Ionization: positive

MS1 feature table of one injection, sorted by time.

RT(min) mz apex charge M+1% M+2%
3.13 422.552 5.8e3 3 69 -
3.13 675.631 3.4e3 3 96 -
3.13 585.843 2.7e3 2 79 -
3.13 637.873 2.5e3 2 91 -
3.13 936.132 1.1e4 - - -
3.13 935.989 1.0e4 - - -
3.13 936.272 8.5e3 - - -
3.13 935.845 7.5e3 1 27 -
3.13 936.420 7.2e3 - - -
3.13 936.561 5.3e3 - - -
3.13 935.701 4.0e3 1 78 -
3.13 819.369 2.9e3 - - -
3.14 963.150 3.3e3 - - -
3.14 273.166 1.1e4 1 12 -
3.14 962.855 4.2e3 - - -
3.14 696.437 4.1e3 - - -
3.14 963.005 3.7e3 - - -
3.14 713.690 2.8e3 3 138 -
3.14 701.384 2.7e3 - - -
3.15 962.709 4.2e3 - - -
3.15 962.995 3.3e3 - - -
3.15 713.423 2.6e3 - - -
3.15 229.142 1.3e4 1 15 -
3.15 716.375 2.7e3 2 60 -
3.16 260.185 7.9e3 - - -
3.16 217.107 7.4e3 - - -
3.16 173.080 3.4e3 - - -
3.16 173.929 2.7e3 - - -
3.16 562.302 2.6e3 - - -
3.16 572.830 6.9e3 2 71 -
3.16 301.070 3.0e3 - - -
3.17 277.069 3.8e3 - - -
3.17 358.713 3.4e3 - - -
3.17 204.105 4.4e3 - - -
3.19 477.307 3.0e3 2 61 -
3.20 257.979 4.1e3 - - -
3.20 485.774 3.1e3 - - -
3.20 486.024 2.5e3 - - -
3.21 799.189 2.8e3 - - -
3.21 503.536 7.0e3 2 55 -
3.21 503.786 6.4e3 2 34 -
3.21 188.068 3.5e3 - - -
3.21 710.614 3.2e3 - - -
3.21 671.044 2.9e3 3 120 -
3.21 799.308 2.8e3 - - -
3.21 799.430 2.6e3 - - -
3.22 271.117 4.9e3 - - -
3.23 236.999 4.2e3 - - -
3.24 689.902 5.1e3 2 79 -
3.24 791.420 3.8e3 - - -
3.25 496.621 3.0e3 - - -
3.25 171.056 3.1e3 - - -
3.25 645.594 2.9e3 - - -
3.25 445.086 2.6e3 - - -
3.25 446.019 2.5e3 - - -
3.26 633.338 1.6e4 2 64 -
3.26 472.022 1.0e4 - - -
3.26 411.003 6.7e3 - - -
3.26 367.041 5.5e3 - - -
3.26 751.460 4.5e3 - - -
3.26 671.846 4.2e3 2 83 -
3.26 660.297 3.7e3 2 64 -
3.26 652.309 3.7e3 - - -
3.26 200.035 3.4e3 - - -
3.26 644.327 3.2e3 - - -
3.26 645.339 3.0e3 2 77 -
3.26 422.557 2.9e3 3 80 -
3.26 957.290 2.9e3 - - -
3.26 427.885 1.6e4 3 64 -
3.26 641.323 1.4e4 2 63 -
3.26 563.807 4.8e3 2 65 -
3.26 956.998 2.9e3 - - -
3.27 259.203 1.7e4 - - -
3.27 440.530 2.7e3 3 78 -
3.27 718.030 3.8e3 3 104 -
3.28 553.782 8.7e3 2 35 -
3.29 553.530 7.4e3 2 84 -
3.29 737.703 3.6e3 3 127 -
3.29 256.168 3.0e3 - - -
3.29 282.907 2.8e3 - - -
3.30 203.063 8.7e3 1 13 -
3.30 299.108 1.5e4 1 13 -
3.30 758.427 8.6e3 - - -
3.30 736.446 8.3e3 1 40 -
3.30 231.907 4.8e3 - - -
3.30 406.652 4.8e3 2 40 -
3.30 315.077 2.5e3 - - -
3.30 282.903 2.5e3 - - -
3.31 239.962 6.7e3 - - -
3.31 471.938 3.0e3 3 76 -
3.31 741.702 2.6e3 3 95 -
3.31 736.880 2.5e3 - - -
3.32 285.131 1.8e4 - - -
3.32 666.854 5.2e3 2 76 -
3.32 257.975 3.5e3 - - -
3.32 760.581 2.9e3 - - -
3.32 714.175 2.9e3 - - -
3.32 725.015 2.8e3 - - -
3.33 769.614 1.5e4 - - -
3.33 651.210 1.3e4 - - -
3.33 857.470 1.0e4 - - -
3.33 846.472 9.3e3 - - -
3.33 247.083 7.5e3 - - -
3.33 779.795 6.8e3 - - -
3.33 659.829 5.8e3 - - -
3.33 952.743 4.5e3 - - -
3.33 944.178 4.1e3 - - -
3.33 944.068 4.0e3 - - -
3.33 713.948 3.9e3 - - -
3.33 708.302 3.8e3 - - -
3.33 848.271 3.7e3 - - -
3.33 943.961 3.6e3 - - -
3.33 659.979 3.3e3 - - -
3.33 591.642 2.7e3 3 104 -
3.33 869.811 2.7e3 - - -
3.33 848.464 2.6e3 - - -
3.33 771.427 2.6e3 - - -
3.33 944.519 2.5e3 - - -
3.33 942.508 2.5e3 - - -
3.33 939.740 1.7e4 - - -
3.33 705.560 1.3e4 - - -
3.33 779.613 1.1e4 - - -
3.33 830.674 7.0e3 - - -
3.33 764.400 6.5e3 - - -
3.33 664.674 5.7e3 - - -
3.33 849.861 5.7e3 - - -
3.33 906.100 5.3e3 - - -
3.33 849.961 4.8e3 - - -
3.33 771.240 4.8e3 - - -
3.33 996.404 4.3e3 - - -
3.33 764.546 3.7e3 - - -
3.33 906.279 3.5e3 - - -
3.33 662.545 3.4e3 - - -
3.34 939.626 8.9e3 1 19 -
3.34 952.522 6.9e3 - - -
3.34 827.926 6.6e3 - - -
3.34 857.672 5.7e3 - - -
3.34 996.506 4.5e3 - - -
3.34 714.060 4.1e3 - - -
3.34 993.310 3.7e3 - - -
3.34 229.142 2.5e3 - - -
3.34 952.632 7.2e3 - - -
3.34 903.012 5.5e3 - - -
3.34 849.764 5.2e3 - - -
3.34 857.771 4.9e3 - - -
3.34 952.414 4.6e3 - - -
3.34 903.194 3.7e3 - - -
3.34 993.215 3.0e3 - - -
3.34 993.509 2.6e3 - - -
3.35 828.095 4.5e3 - - -
3.35 944.288 3.5e3 - - -
3.35 850.165 3.3e3 - - -
3.35 952.974 2.9e3 - - -
3.35 240.150 1.6e4 - - -
3.35 772.442 1.5e4 1 33 -
3.35 592.369 1.1e4 1 27 -
3.35 732.450 5.3e3 1 41 -
3.35 574.359 4.2e3 - - -
3.35 536.277 4.1e3 - - -
3.35 257.979 3.7e3 - - -
3.35 940.519 3.1e3 - - -
3.35 516.547 3.0e3 - - -
3.35 516.298 2.8e3 - - -
3.35 576.369 2.7e3 - - -
3.36 940.071 1.7e4 - - -
3.36 940.298 9.7e3 - - -
3.36 940.406 6.1e3 - - -
3.36 734.471 3.7e3 - - -
3.36 738.140 2.7e3 - - -
3.36 737.887 2.5e3 2 119 -
3.36 940.183 1.5e4 - - -
3.37 942.891 7.2e3 2 59 -
3.37 944.398 3.1e3 - - -
3.37 481.190 2.9e3 - - -
3.37 282.907 2.7e3 - - -
3.37 942.393 9.4e3 2 80 -
3.37 998.936 6.2e3 - - -
3.37 594.547 5.8e3 2 46 -
3.37 641.248 5.0e3 3 95 -
3.37 594.294 4.5e3 2 91 -
3.37 838.030 3.0e3 - - -
3.37 888.056 2.8e3 - - -
3.37 257.135 2.8e3 - - -
3.37 481.440 2.7e3 - - -
3.38 998.689 9.7e3 - - -
3.38 694.415 3.6e3 2 66 -
3.38 998.561 8.8e3 - - -
3.39 998.814 9.1e3 - - -
3.39 999.063 3.6e3 - - -
3.39 274.198 2.7e3 - - -
3.39 834.845 3.2e3 - - -
3.40 881.501 4.7e3 - - -
3.41 933.178 1.4e4 - - -
3.41 932.944 1.3e4 - - -
3.41 933.359 4.1e3 - - -
3.41 180.102 3.2e3 - - -
3.41 268.087 2.6e3 - - -
3.41 991.189 1.6e4 - - -
3.41 991.316 1.6e4 - - -
3.41 932.999 1.5e4 - - -
